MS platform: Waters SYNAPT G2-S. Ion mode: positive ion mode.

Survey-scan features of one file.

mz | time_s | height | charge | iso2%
274.952 | 34 | 2.3e3 | - | -
146.117 | 46 | 1.5e3 | - | -
218.988 | 46 | 1.5e3 | - | -
215.052 | 46 | 1.4e3 | - | -
127.051 | 46 | 1.1e3 | - | -
219.048 | 46 | 1.0e3 | - | -
237.036 | 46 | 9.5e2 | - | -
217.068 | 46 | 6.7e2 | - | -
200.127 | 46 | 6.4e2 | - | -
309.081 | 46 | 6.2e2 | - | -
118.062 | 46 | 5.3e2 | - | -
142.939 | 51 | 2.6e3 | - | -
187.108 | 51 | 2.2e3 | - | -
204.087 | 51 | 2.1e3 | - | -
126.055 | 51 | 1.9e3 | - | -
114.092 | 51 | 1.7e3 | - | -
258.979 | 51 | 1.2e3 | - | -
372.919 | 51 | 1.2e3 | - | -
140.034 | 51 | 9.0e2 | - | -
147.077 | 51 | 7.4e2 | - | -
124.040 | 51 | 6.0e2 | - | -
245.077 | 51 | 5.8e2 | - | -
179.045 | 51 | 5.7e2 | - | -
230.139 | 54 | 2.0e3 | - | -
469.103 | 54 | 1.7e3 | - | -
248.112 | 54 | 1.5e3 | - | -
158.092 | 54 | 1.5e3 | - | -
284.085 | 54 | 1.2e3 | - | -
347.976 | 54 | 1.2e3 | - | -
299.932 | 54 | 1.1e3 | - | -
250.037 | 54 | 9.1e2 | - | -
232.987 | 54 | 5.2e2 | - | -
224.053 | 59 | 2.6e3 | - | -
231.144 | 59 | 2.5e3 | - | -
160.097 | 59 | 2.4e3 | - | -
124.051 | 59 | 1.9e3 | - | -
137.060 | 59 | 1.6e3 | - | -
261.094 | 59 | 1.5e3 | - | -
354.128 | 59 | 1.4e3 | - | -
154.061 | 59 | 1.2e3 | - | -
283.165 | 59 | 1.1e3 | - | -
341.027 | 59 | 1.1e3 | - | -
173.961 | 59 | 1.1e3 | - | -
227.102 | 59 | 1.1e3 | - | -
159.077 | 59 | 9.7e2 | - | -
172.040 | 59 | 8.9e2 | - | -
223.938 | 59 | 8.3e2 | - | -
271.105 | 59 | 8.0e2 | - | -
376.111 | 59 | 7.7e2 | - | -
155.951 | 59 | 3.6e2 | - | -
383.094 | 63 | 2.7e3 | - | -
150.055 | 63 | 2.5e3 | - | -
147.044 | 63 | 2.5e3 | - | -
308.084 | 63 | 1.3e3 | - | -
197.006 | 63 | 1.3e3 | - | -
124.991 | 63 | 1.3e3 | - | -
178.050 | 63 | 9.5e2 | - | -
263.110 | 63 | 9.4e2 | - | -
344.134 | 63 | 6.8e2 | - | -
276.180 | 63 | 5.7e2 | - | -
112.051 | 66 | 2.3e3 | - | -
269.111 | 66 | 2.3e3 | - | -
235.080 | 66 | 1.9e3 | - | -
213.037 | 66 | 1.7e3 | - | -
184.097 | 66 | 1.6e3 | - | -
313.082 | 66 | 1.4e3 | - | -
224.067 | 66 | 1.4e3 | - | -
289.088 | 66 | 1.2e3 | - | -
213.123 | 66 | 9.9e2 | - | -
227.139 | 66 | 9.7e2 | - | -
275.123 | 66 | 9.5e2 | - | -
269.160 | 66 | 8.0e2 | - | -
191.037 | 71 | 1.8e3 | - | -
119.017 | 71 | 1.5e3 | - | -
228.085 | 71 | 1.3e3 | - | -
229.032 | 71 | 1.2e3 | - | -
274.164 | 71 | 9.7e2 | - | -
281.075 | 71 | 7.8e2 | - | -
366.176 | 71 | 7.7e2 | - | -
356.170 | 71 | 7.2e2 | - | -
152.057 | 71 | 5.2e2 | - | -
225.073 | 71 | 4.7e2 | - | -
167.082 | 74 | 2.2e3 | - | -
163.087 | 74 | 2.1e3 | - | -
213.087 | 74 | 2.0e3 | - | -
267.077 | 74 | 1.8e3 | - | -
210.075 | 74 | 1.8e3 | - | -
182.046 | 74 | 1.5e3 | - | -
149.071 | 74 | 1.5e3 | - | -
182.997 | 74 | 1.2e3 | - | -
339.092 | 74 | 9.8e2 | - | -
121.077 | 74 | 8.2e2 | - | -
183.064 | 74 | 7.2e2 | - | -
193.930 | 74 | 3.8e2 | - | -
253.116 | 79 | 2.4e3 | - | -
300.050 | 79 | 2.2e3 | - | -
185.092 | 79 | 2.0e3 | - | -
288.122 | 79 | 1.9e3 | - | -
196.059 | 79 | 1.7e3 | - | -
165.016 | 79 | 1.6e3 | - | -
